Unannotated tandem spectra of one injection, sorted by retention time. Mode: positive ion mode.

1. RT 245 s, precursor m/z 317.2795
mass	99.088	106.035	146.996	150.071	166.939	177.053	194.022	198.185	199.189	206.954	211.914	212.202	213.204	213.238	214.212	221.125	225.107	237.156	249.093	255.229	257.221	257.252	275.155	294.126	306.155	312.062	315.266	317.281
relative abundance	11	11	8	15	10	9	13	91	17	11	10	100	56	15	8	10	10	9	13	7	8	13	10	9	8	7	18	86

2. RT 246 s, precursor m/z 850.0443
mass	234.181	297.915	305.912	313.887	322.929	342.137	368.926	376.950	393.942	451.055	454.266	463.849	485.885	539.130	552.833	564.968	604.355	607.173	648.147	675.989	676.980	689.279	697.219	705.712	789.988	808.010	846.458	850.046
relative abundance	20	21	23	29	19	23	35	28	19	23	19	21	24	22	32	24	22	24	28	24	20	21	19	24	19	100	31	46

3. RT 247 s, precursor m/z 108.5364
mass	87.005	89.508	91.148	97.515	98.514	100.346	105.562
relative abundance	51	74	43	71	100	20	22

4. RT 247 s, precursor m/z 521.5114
mass	126.050	177.146	212.200	223.134	230.007	234.178	246.136	279.234	280.243	285.059	294.023	313.204	327.232	337.244	338.250	349.174	371.216	377.235	389.233	391.181	396.218	398.251	400.058	406.169	407.335	422.962	425.103	446.032
relative abundance	15	21	19	16	20	22	19	27	22	26	26	21	39	100	13	13	21	25	17	21	32	11	13	28	26	24	12	17

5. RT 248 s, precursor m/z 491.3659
mass	101.059	126.052	155.141	194.185	212.202	250.149	268.153	279.236	280.257	286.171	288.186	318.156	327.232	334.240	334.731	336.231	337.251	354.211	371.223	371.259	376.849	377.243	389.151	389.233	397.188	413.218	454.130	456.279
relative abundance	27	19	21	18	100	18	20	16	20	26	18	15	16	41	20	16	40	14	17	25	14	15	31	17	16	16	16	16

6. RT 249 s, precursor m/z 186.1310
mass	90.932	121.024	126.021	144.125	153.051	161.909	162.005	163.112	163.939	164.112	173.904	181.122	181.970
relative abundance	6	38	47	45	60	39	51	50	73	43	44	100	43

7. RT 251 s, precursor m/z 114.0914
mass	97.064	114.092
relative abundance	15	100

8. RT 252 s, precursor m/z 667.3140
mass	171.032	182.996	193.942	232.923	276.079	280.969	285.127	315.175	318.181	337.114	342.152	367.137	372.079	373.148	374.129	393.370	395.182	411.180	437.122	457.313	475.139	481.085	482.255	509.145	642.793	664.297	664.382	667.320
relative abundance	30	18	21	23	21	16	20	71	17	19	20	18	19	26	21	21	25	19	19	26	22	26	19	19	18	22	18	100

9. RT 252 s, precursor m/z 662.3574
mass	145.044	163.063	182.996	272.061	289.087	289.120	301.985	309.137	315.184	321.228	325.116	326.121	331.137	343.142	349.143	371.200	372.217	373.141	373.204	385.122	518.192	557.161	561.095	561.646	615.322	623.333	624.331	648.334
relative abundance	41	46	59	29	33	32	32	41	79	62	38	45	33	28	31	69	42	66	31	62	43	30	39	31	32	100	52	33

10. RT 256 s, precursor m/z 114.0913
mass	81.416	114.092
relative abundance	19	100

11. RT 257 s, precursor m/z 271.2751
mass	105.142	162.041	175.109	196.135	210.888	211.978	212.204	212.949	213.065	213.203	219.017	241.212	247.245	248.779	253.245	261.113	271.276
relative abundance	32	18	21	27	25	15	100	17	5	29	16	19	9	19	17	27	50

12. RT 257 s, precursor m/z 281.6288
mass	102.125	119.091	131.017	158.966	170.031	173.891	193.090	201.004	202.927	217.038	225.006	237.031	261.116	262.118	263.173	265.131	266.723	270.121	270.290	279.050
relative abundance	35	61	41	56	91	8	43	49	19	50	58	35	63	49	67	50	56	100	6	40

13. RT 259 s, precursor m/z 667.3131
mass	145.052	213.041	261.033	262.077	265.989	278.187	288.987	325.116	342.141	354.222	359.174	382.933	437.172	440.712	447.091	451.064	495.843	505.270	509.147	510.397	528.470	539.239	567.224	625.592	634.589	664.295	665.674	667.313
relative abundance	32	18	25	23	19	24	28	17	27	19	19	25	36	18	19	19	17	49	21	21	24	21	22	24	22	23	24	100

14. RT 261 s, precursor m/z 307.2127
mass	85.033	111.120	148.121	175.041	179.068	187.104	187.149	194.994	220.074	224.922	231.015	235.964	247.092	247.184	257.040	259.026	264.212	296.723	301.063	305.130	305.167
relative abundance	28	34	35	35	23	36	100	54	34	32	26	33	44	31	32	37	22	13	51	25	26

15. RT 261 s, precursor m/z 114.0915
mass	86.095	114.089
relative abundance	11	100

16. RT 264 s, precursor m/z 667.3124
mass	130.997	146.052	275.148	279.186	312.013	331.060	331.104	338.097	343.145	347.091	375.126	391.960	403.005	422.132	451.076	477.186	487.995	499.146	505.049	505.273	509.127	509.167	621.085	632.392	640.708	644.256	665.361	667.314
relative abundance	23	32	26	17	18	20	21	29	40	33	23	23	38	29	16	25	33	24	18	23	22	20	23	31	28	24	21	100

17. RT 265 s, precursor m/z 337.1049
mass	135.120	142.989	205.253	251.246	257.247	263.073	278.748	284.164	298.987	312.122	330.949	337.103
relative abundance	36	28	30	22	23	20	22	27	17	18	23	100

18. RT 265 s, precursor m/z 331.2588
mass	129.966	132.837	149.055	150.063	159.136	166.115	212.200	213.169	213.214	234.187	241.230	249.133	264.206	270.303	285.990	286.878	312.948	313.204	329.229	331.259
relative abundance	24	4	40	38	40	9	100	29	76	31	50	30	32	49	21	23	36	35	40	91

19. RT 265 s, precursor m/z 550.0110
mass	115.956	166.946	179.008	221.137	226.227	226.909	235.085	250.912	264.901	297.062	300.905	319.942	328.137	383.980	424.459	460.806	508.230	519.012	519.995	525.987	526.488	526.993	527.492	531.502	538.503	539.809	547.381	550.009
relative abundance	40	32	43	42	27	40	33	41	27	26	27	27	26	25	40	30	27	40	28	36	30	100	49	36	37	28	31	39

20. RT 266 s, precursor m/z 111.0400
mass	87.005	88.019	88.036	89.029	91.025	99.015	109.038
relative abundance	62	16	72	100	84	60	43

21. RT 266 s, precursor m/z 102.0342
mass	76.988	79.018	88.024	88.038
relative abundance	21	100	26	9

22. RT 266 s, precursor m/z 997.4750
mass	98.038	127.042	132.984	145.052	147.102	163.060	164.066	169.090	207.106	271.962	308.110	308.773	311.097	318.891	325.116	326.125	343.267	349.258	430.897	435.030	505.263	511.301	590.280	654.128	697.324	756.725	820.323	825.170
relative abundance	36	27	17	67	27	100	22	22	25	20	21	20	18	18	82	35	20	36	20	20	17	17	22	17	20	22	18	17

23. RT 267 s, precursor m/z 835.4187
mass	85.029	127.041	143.050	145.049	146.048	163.059	195.064	224.079	259.078	261.017	289.091	325.108	325.155	327.115	349.257	351.272	487.166	488.179	508.701	510.065	516.890	531.830	537.299	563.199	671.205	678.844	757.316	769.250
relative abundance	22	19	14	40	15	100	17	14	16	13	19	60	13	19	49	13	17	15	13	14	14	14	14	14	16	14	16	13

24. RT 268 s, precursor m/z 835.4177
mass	95.045	127.040	145.051	146.057	163.060	163.100	173.076	176.015	273.035	289.090	289.145	308.016	325.118	325.159	326.030	326.117	327.864	349.092	349.255	351.265	451.148	487.170	505.281	552.142	670.355	691.577	792.800	808.590
relative abundance	31	35	77	33	100	38	34	34	29	28	46	28	89	63	41	56	30	44	65	33	35	40	35	28	35	37	29	34

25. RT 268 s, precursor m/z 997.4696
mass	115.041	138.054	140.073	145.052	163.061	215.054	229.074	247.038	300.991	325.111	326.124	337.253	349.252	376.888	402.982	441.163	487.168	487.214	497.806	533.504	674.360	797.223	842.316	857.442	862.292	883.128	922.006	944.000
relative abundance	27	22	29	90	86	31	24	25	22	100	27	30	22	25	24	23	52	23	27	34	26	25	24	26	24	22	40	22

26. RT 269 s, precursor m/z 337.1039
mass	125.028	191.106	226.876	243.080	256.176	257.250	272.999	274.881	276.006	277.018	279.242	282.882	285.069	297.048	305.946	306.075	319.157	321.174	331.223	334.778	337.104
relative abundance	24	33	31	31	45	54	32	35	42	28	28	31	46	34	11	36	27	16	29	17	100

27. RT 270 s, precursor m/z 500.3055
mass	85.027	91.039	97.031	99.046	109.030	127.038	145.050	146.054	153.024	163.060	177.114	182.036	247.745	261.111	263.063	270.131	277.193	286.192	289.095	315.036	321.229	322.226	325.113	326.121	334.055	344.087	423.162	423.194
relative abundance	24	8	8	11	11	27	49	11	12	100	10	11	10	8	9	11	11	9	9	9	31	13	22	10	10	11	11	8

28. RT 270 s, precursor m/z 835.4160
mass	145.049	146.052	161.027	163.059	181.073	249.083	251.054	271.936	273.068	283.072	289.093	313.035	325.114	325.161	326.116	335.164	411.910	436.943	477.147	505.248	506.264	524.087	545.356	579.160	596.706	673.287	810.078	833.344
relative abundance	52	21	28	97	22	19	31	27	26	24	24	21	100	31	48	24	20	21	26	23	19	20	19	20	26	26	24	20

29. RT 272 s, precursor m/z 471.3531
mass	126.084	127.088	149.047	153.100	218.041	226.214	227.215	243.015	246.152	265.102	270.244	291.876	296.230	297.092	307.255	322.290	335.168	338.400	343.149	350.274	352.296	353.303	354.117	381.296	412.184	434.184	437.301	471.354
relative abundance	14	18	14	16	28	25	13	12	15	14	21	11	13	17	14	11	9	8	13	8	100	20	15	10	8	10	5	38

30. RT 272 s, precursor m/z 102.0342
mass	79.017	88.024	90.888	97.031	100.032
relative abundance	63	100	10	30	33

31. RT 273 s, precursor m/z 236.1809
mass	85.100	95.089	126.088	159.008	164.995	170.126	182.152	183.172	187.022	201.201	226.287
relative abundance	80	75	33	52	36	100	20	49	12	21	15

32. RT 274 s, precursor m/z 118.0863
mass	100.038	118.084
relative abundance	10	100

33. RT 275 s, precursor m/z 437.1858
mass	127.036	140.023	177.016	182.990	185.002	191.035	202.916	219.023	242.058	261.032	263.070	267.031	279.040	309.150	311.142	316.138	342.159	344.089	355.154	355.859	372.213	374.961	377.197	392.007	397.874	431.000	435.332	437.186
relative abundance	50	66	49	32	54	51	40	48	65	41	100	54	43	60	51	61	38	37	57	34	42	40	30	33	69	46	35	89

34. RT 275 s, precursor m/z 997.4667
mass	109.026	127.045	145.048	146.055	163.058	164.071	218.003	283.236	289.095	294.927	325.114	326.115	326.199	348.086	349.255	430.452	487.153	519.496	541.200	595.226	624.205	673.184	711.331	742.822	887.079	895.179	900.349	944.018
relative abundance	25	21	49	21	52	23	19	24	34	20	100	26	23	21	21	25	46	20	18	21	21	22	23	19	19	29	21	22

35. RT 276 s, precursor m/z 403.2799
mass	155.050	221.105	226.215	226.244	270.244	271.246	271.294	272.120	272.887	284.225	378.251	403.281
relative abundance	4	4	12	3	100	24	3	4	3	3	3	8

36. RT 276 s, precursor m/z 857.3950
mass	127.041	163.057	185.040	197.127	293.206	329.965	347.097	363.054	376.128	489.164	497.487	505.259	522.959	533.295	534.308	565.072	582.846	613.238	671.187	693.675	695.328	696.337	723.354	741.100	748.234	757.365	837.447	857.397
relative abundance	14	18	16	22	18	12	15	22	15	13	22	13	12	34	20	15	14	12	15	14	15	23	12	15	12	18	17	100

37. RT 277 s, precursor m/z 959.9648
mass	79.103	168.065	226.216	303.213	311.114	357.218	387.979	401.168	424.234	439.053	447.234	451.233	485.171	505.254	509.145	519.061	535.163	555.772	649.311	695.360	781.172	784.309	813.952	832.312	845.376	857.174	879.357	921.499
relative abundance	72	65	100	56	47	61	64	53	67	48	86	69	54	48	48	71	59	56	74	74	61	51	71	65	67	53	48	49

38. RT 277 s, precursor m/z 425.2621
mass	85.031	111.088	163.075	200.052	203.097	208.048	208.106	224.100	225.147	226.217	227.215	238.020	239.126	243.090	260.128	270.241	271.251	278.001	309.259	322.194	323.076	367.251	368.260	387.149	397.208	409.283	423.293	425.263
relative abundance	18	15	13	24	13	17	16	13	26	12	13	12	14	13	16	100	12	14	13	22	17	25	14	14	18	19	12	58

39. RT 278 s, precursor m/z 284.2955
mass	85.108	125.114	140.073	149.129	172.094	207.074	212.198	225.145	225.256	230.125	248.130	257.231	267.167
relative abundance	78	56	57	66	81	52	48	61	60	100	45	62	49

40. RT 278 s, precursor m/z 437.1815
mass	90.953	175.112	182.034	205.097	219.149	223.283	226.214	248.049	263.050	281.146	301.143	336.290	337.673	343.160	344.089	349.271	350.252	357.263	366.272	378.271	390.399	398.251	414.290	435.332
relative abundance	42	69	42	45	56	56	51	20	71	27	22	33	60	30	66	41	28	100	38	54	57	56	52	30

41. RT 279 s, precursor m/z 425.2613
mass	97.068	114.024	114.090	138.082	171.087	192.119	198.114	200.053	201.119	210.127	225.146	226.213	227.216	230.120	243.101	259.173	270.245	271.255	277.071	284.222	300.205	313.183	315.690	322.195	322.694	367.258	422.762	425.264
relative abundance	7	7	7	7	7	7	8	51	7	7	30	9	13	12	16	7	24	18	8	8	7	9	9	33	9	46	10	100

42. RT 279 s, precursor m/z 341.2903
mass	96.075	110.064	140.066	163.077	182.171	211.128	225.231	226.214	239.077	239.132	240.989	248.140	267.106	267.811	268.195	269.259	269.323	270.264	273.140	295.235	304.141	313.192	322.199	323.194	327.223	331.202	339.092	341.292
relative abundance	8	8	9	16	5	7	7	20	7	11	7	9	8	6	6	100	6	17	6	10	6	19	20	8	6	7	7	77

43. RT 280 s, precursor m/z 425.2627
mass	117.097	189.926	200.051	223.214	226.215	232.047	240.077	243.097	270.244	271.245	301.257	323.312	345.259	361.212	368.258	408.209	425.261
relative abundance	45	35	60	26	93	62	36	37	100	33	37	57	29	27	50	50	86

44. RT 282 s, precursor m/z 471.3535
mass	128.069	129.106	146.083	147.083	170.128	172.141	185.091	186.102	225.224	226.214	227.230	228.130	228.752	271.179	272.172	289.182	338.272	351.712	351.977	352.298	353.300	353.340	353.687	354.308	408.363	417.704	453.346	471.353
relative abundance	4	13	25	8	7	7	6	8	7	15	6	4	5	11	6	7	6	5	2	42	24	4	3	2	5	4	11	100

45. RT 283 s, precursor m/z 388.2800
mass	88.039	125.016	140.025	149.022	163.065	175.978	176.968	181.040	192.168	226.215	227.218	234.984	240.235	241.235	242.234	245.111	248.108	249.098	254.823	255.096	268.866	269.098	277.005	343.373	345.215	348.186	349.687	388.282
relative abundance	12	13	10	11	10	14	13	8	10	100	14	9	13	10	13	9	9	25	10	8	8	12	11	9	8	11	11	35

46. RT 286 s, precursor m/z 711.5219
mass	126.053	170.886	192.880	226.218	227.224	240.232	262.214	263.217	264.228	276.152	301.246	307.271	308.275	344.291	358.071	364.984	365.277	366.281	366.349	366.380	367.259	368.260	381.242	412.233	471.212	623.331	681.352	706.884
relative abundance	4	4	5	4	4	6	15	8	5	5	4	24	7	4	4	4	100	36	4	5	26	17	4	5	4	4	5	4

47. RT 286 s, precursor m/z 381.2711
mass	109.098	116.076	151.149	185.089	226.215	231.203	232.950	241.233	279.196	311.195	313.778	316.906	323.111	323.272	324.113	339.201	361.219	379.768
relative abundance	45	49	45	31	100	56	46	44	64	33	16	44	47	50	15	46	38	48

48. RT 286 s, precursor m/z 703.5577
mass	134.091	175.075	226.217	227.222	240.233	241.234	262.210	299.311	303.268	307.269	343.296	344.289	359.299	360.291	365.279	365.328	366.279	366.300	367.305	398.274	399.253	411.204	438.744	442.257	463.245	485.298	643.791	701.571
relative abundance	9	9	39	19	79	43	30	8	11	34	30	17	41	17	100	8	12	8	8	13	12	9	11	9	8	10	10	22

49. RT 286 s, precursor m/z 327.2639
mass	110.031	111.044	145.047	147.085	183.111	202.132	226.213	230.122	240.229	240.912	250.154	264.936	267.271	283.243	285.283	295.860	303.116	309.248	325.244	327.266
relative abundance	34	42	37	28	5	14	28	32	76	11	25	36	36	40	40	29	39	27	31	100

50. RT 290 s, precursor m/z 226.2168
mass	95.082	114.950	165.104	198.063	202.144	204.949	204.971	208.146	209.182	216.190	226.218
relative abundance	5	5	7	1	8	4	3	6	7	5	100

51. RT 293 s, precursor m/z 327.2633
mass	85.030	99.088	125.059	136.071	137.131	145.055	145.097	146.098	164.061	168.037	183.171	185.143	225.185	226.216	231.034	233.053	235.128	239.206	242.061	259.090	260.095	269.104	284.114	285.734	286.293	296.059	307.241	327.264
relative abundance	13	9	10	11	12	8	48	11	9	10	11	15	10	22	11	12	11	9	14	11	10	12	13	10	11	11	13	100

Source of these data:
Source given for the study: Homo sapiens
MS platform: maXis
Material: personal beauty product
Method: UPLC-Q-TOF maXis positive mode
Dataset: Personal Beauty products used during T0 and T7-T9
